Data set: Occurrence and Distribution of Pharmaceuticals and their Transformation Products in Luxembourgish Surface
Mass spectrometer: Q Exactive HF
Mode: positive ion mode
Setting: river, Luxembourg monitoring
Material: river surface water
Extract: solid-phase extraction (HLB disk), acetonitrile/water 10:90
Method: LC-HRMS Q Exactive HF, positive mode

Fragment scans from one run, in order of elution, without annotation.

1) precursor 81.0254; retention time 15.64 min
65.994 100
63.007 36
64.014 8
64.986 4

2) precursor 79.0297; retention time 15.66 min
63.998 100
61.011 34
62.019 8
62.990 4

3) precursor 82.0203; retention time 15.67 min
82.021 100
65.994 33
66.997 27
64.010 21
65.018 5
80.058 1
64.986 1
62.014 1

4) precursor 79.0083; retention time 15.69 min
63.998 100
61.011 34
62.019 8
62.990 3

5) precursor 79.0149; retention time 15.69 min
63.998 100
61.011 33
62.019 8
62.990 4

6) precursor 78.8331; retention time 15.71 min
63.998 100
61.011 34
62.019 8
62.990 3

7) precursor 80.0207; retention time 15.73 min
80.022 100
63.998 98
65.001 81
64.997 66
62.014 60
62.010 22
63.022 14
63.018 5
53.039 5
62.990 4

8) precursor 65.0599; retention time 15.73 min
61.800 100
53.834 83

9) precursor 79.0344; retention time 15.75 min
63.998 100
61.011 34
62.019 8
62.990 4

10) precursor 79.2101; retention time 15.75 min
63.998 100
61.011 33
62.019 8
62.990 3

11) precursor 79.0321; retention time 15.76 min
63.998 100
61.011 33
62.019 8
62.990 3

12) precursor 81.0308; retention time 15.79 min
65.994 100
63.007 35
64.014 9
64.986 3

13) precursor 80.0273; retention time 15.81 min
80.025 100
63.998 36
65.001 30
64.997 24
62.014 22
62.010 9
63.022 5
53.039 2
63.018 2

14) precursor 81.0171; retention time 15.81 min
81.017 100
65.994 60
63.007 21
64.014 5
64.986 2

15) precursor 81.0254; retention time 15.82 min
65.994 100
63.007 35
64.014 8
64.986 4

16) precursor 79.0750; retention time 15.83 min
63.998 100
61.011 34
62.019 8
62.990 3

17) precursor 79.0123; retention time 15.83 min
63.998 100
61.011 35
62.019 8
62.990 4

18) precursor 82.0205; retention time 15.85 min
82.021 100
65.994 32
66.997 28
64.010 20
65.018 5
80.058 1
64.986 1
62.014 1

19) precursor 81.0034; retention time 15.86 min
65.994 100
63.007 36
64.014 9
64.986 4

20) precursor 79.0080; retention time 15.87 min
63.998 100
61.011 34
62.019 8
62.990 4

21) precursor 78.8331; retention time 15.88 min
63.998 100
61.011 35
62.019 8
62.990 4

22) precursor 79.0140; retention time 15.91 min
63.998 100
61.011 34
62.019 8
62.990 4

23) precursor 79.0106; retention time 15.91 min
63.998 100
61.011 34
62.019 9
62.990 3

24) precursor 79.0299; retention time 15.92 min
63.998 100
61.011 34
62.019 9
62.990 4

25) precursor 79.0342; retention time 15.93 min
63.998 100
61.011 34
62.019 9
62.990 4

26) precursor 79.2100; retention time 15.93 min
63.998 100
61.011 34
62.019 8
62.990 4

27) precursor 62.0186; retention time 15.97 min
62.019 100
59.967 6
52.913 1

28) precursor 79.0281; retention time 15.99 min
63.998 100
61.011 34
62.019 8
62.990 4

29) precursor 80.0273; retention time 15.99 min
80.025 100
63.998 36
65.001 30
64.997 24
62.014 22
62.010 8
63.022 5
53.039 2
63.018 2
62.990 1

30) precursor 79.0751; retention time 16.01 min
63.998 100
61.011 34
62.019 8
62.990 4

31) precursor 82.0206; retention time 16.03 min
82.021 100
65.994 33
66.997 27
64.010 21
65.018 5
80.058 1
62.014 1
64.986 1

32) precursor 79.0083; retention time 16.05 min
63.998 100
61.011 33
62.019 8
62.990 4

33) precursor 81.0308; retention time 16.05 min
65.994 100
63.007 36
64.014 9
64.986 4

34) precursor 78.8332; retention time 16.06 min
63.998 100
61.011 32
62.019 8
62.990 4

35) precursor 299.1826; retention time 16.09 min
299.183 100
139.073 25
151.073 5
281.155 4
253.160 3
239.143 2
281.116 2
253.122 2
95.086 1
257.136 1
157.101 1
107.086 1
171.117 1
211.149 1
271.170 1
145.101 1
281.190 1
119.086 1
147.117 1
159.117 1
253.196 1
239.107 1

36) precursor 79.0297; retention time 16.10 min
63.998 100
61.011 34
62.019 8
62.990 4

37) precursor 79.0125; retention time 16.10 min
63.998 100
61.011 34
62.019 8
62.990 4

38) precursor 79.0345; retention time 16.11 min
63.998 100
61.011 34
62.019 8
62.990 4

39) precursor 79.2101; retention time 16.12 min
63.998 100
61.011 34
62.019 8
62.990 4

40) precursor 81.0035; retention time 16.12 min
65.994 100
63.007 36
64.014 9
64.986 3

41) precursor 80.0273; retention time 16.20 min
80.025 100
63.998 37
65.001 29
64.997 24
62.014 21
62.010 8
63.022 5
63.018 2
53.039 2

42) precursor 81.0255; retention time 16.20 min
65.994 100
63.007 36
64.014 8
64.986 4

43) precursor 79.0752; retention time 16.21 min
63.998 100
61.011 34
62.019 9
62.990 4

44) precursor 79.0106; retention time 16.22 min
63.998 100
61.011 34
62.019 8
62.990 4

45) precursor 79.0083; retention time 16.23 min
63.998 100
61.011 33
62.019 8
62.990 3

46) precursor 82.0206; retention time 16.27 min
82.021 100
65.994 33
66.997 27
64.010 20
65.018 5
64.986 1
62.014 1
80.058 1

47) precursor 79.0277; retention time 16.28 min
63.998 100
61.011 34
62.019 8
62.990 4

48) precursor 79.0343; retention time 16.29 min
63.998 100
61.011 33
62.019 8
62.990 3

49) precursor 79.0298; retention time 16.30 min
63.998 100
61.011 34
62.019 8
62.990 4

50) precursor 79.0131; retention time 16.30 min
63.998 100
61.011 34
62.019 8
62.990 4

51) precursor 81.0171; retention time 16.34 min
81.017 100
65.994 62
63.007 22
64.014 5
64.986 2

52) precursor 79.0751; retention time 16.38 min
63.998 100
61.011 34
62.019 8
62.990 3

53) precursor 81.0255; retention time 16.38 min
65.994 100
63.007 35
64.014 9
64.986 4

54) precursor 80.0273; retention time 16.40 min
80.025 100
63.998 37
65.001 32
64.997 26
62.014 23
62.010 8
63.022 5
63.018 2
53.039 2

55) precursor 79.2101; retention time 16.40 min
63.998 100
61.011 33
62.019 8
62.990 3

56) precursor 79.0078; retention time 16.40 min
63.998 100
61.011 34
62.019 9
62.990 3

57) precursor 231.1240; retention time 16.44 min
231.123 100
214.098 74
188.119 43
185.133 9
171.117 8
171.092 7
213.128 6
175.112 6
189.128 5
121.101 5
213.164 4
203.143 4
147.117 4
69.070 4
157.101 4
133.101 4
173.133 4
155.107 3
213.091 3
119.086 3
161.096 3
145.101 3

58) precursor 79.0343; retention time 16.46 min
63.998 100
61.011 34
62.019 8
62.990 4

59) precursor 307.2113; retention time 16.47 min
289.178 100
289.125 95
69.070 81
289.143 72
95.086 71
81.070 70
109.101 62
243.121 61
261.185 61
271.169 59
115.076 57
151.076 56
307.209 54
247.169 49
182.118 44
142.050 43
243.175 43
83.086 42
123.081 41
107.086 41
289.161 39
145.102 39

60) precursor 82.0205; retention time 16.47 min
82.021 100
65.994 33
66.997 26
64.010 20
65.018 5
80.058 1
64.986 1
62.014 1

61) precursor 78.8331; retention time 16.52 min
63.998 100
61.011 34
62.019 9
62.990 4

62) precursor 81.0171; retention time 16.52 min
81.017 100
65.994 60
63.007 22
64.014 5
64.986 2

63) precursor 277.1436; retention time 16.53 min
277.142 100
231.138 56
259.133 55
217.123 24
259.169 23
241.122 18
213.128 16
199.112 15
231.174 14
189.091 14
165.091 13
215.107 12
189.128 12
203.107 11
217.159 10
171.117 10
245.117 10
95.086 10
151.076 9
81.070 9
175.112 9
93.070 9
